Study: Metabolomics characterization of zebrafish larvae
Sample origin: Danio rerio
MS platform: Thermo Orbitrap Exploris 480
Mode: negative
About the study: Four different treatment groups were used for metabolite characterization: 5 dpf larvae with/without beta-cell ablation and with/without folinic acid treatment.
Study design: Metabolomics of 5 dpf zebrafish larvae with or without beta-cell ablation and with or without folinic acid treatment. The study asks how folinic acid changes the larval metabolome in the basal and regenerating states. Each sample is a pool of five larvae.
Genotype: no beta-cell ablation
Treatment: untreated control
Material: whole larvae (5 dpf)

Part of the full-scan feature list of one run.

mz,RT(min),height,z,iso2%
142.020,12.66,7.3e4,-,-
112.986,12.70,3.1e5,-,-
255.233,12.75,2.3e5,-,-
91.004,12.76,1.1e5,-,-
105.019,12.77,1.4e5,-,-
174.992,12.77,7.1e4,-,-
210.901,12.81,8.2e4,-,-
112.986,12.82,3.2e5,-,-
85.004,12.82,2.9e5,-,-
265.075,12.84,9.4e4,-,-
192.911,12.85,1.5e5,-,-
273.883,12.85,9.8e4,-,-
185.043,12.85,7.5e4,-,-
305.023,12.85,6.7e4,-,-
283.264,12.87,1.3e5,-,-
117.929,12.87,1.1e5,-,-
158.939,12.89,2.5e5,-,-
119.035,12.91,7.4e5,1,-
157.123,12.92,6.7e4,-,-
272.883,12.94,4.9e5,-,-
195.906,12.94,4.9e5,-,-
236.953,12.94,4.3e5,-,-
196.903,12.94,1.6e5,-,-
115.040,12.95,1.4e5,-,-
74.025,12.96,7.1e4,-,-
182.989,12.97,8.6e4,-,-
120.032,12.99,2.4e5,-,-
94.981,12.99,1.0e5,-,-
350.861,12.99,7.0e4,-,-
135.043,13.09,7.1e4,-,-
80.002,13.09,6.4e4,-,-
126.965,13.11,3.4e5,-,-
126.965,13.15,3.2e5,-,-
126.965,13.28,3.5e5,-,-
126.965,13.53,3.3e5,-,-
80.002,13.69,6.9e4,-,-
126.965,13.89,1.9e5,-,-
93.021,13.99,8.0e4,-,-
93.021,14.06,7.1e4,-,-
126.965,14.11,1.8e5,-,-
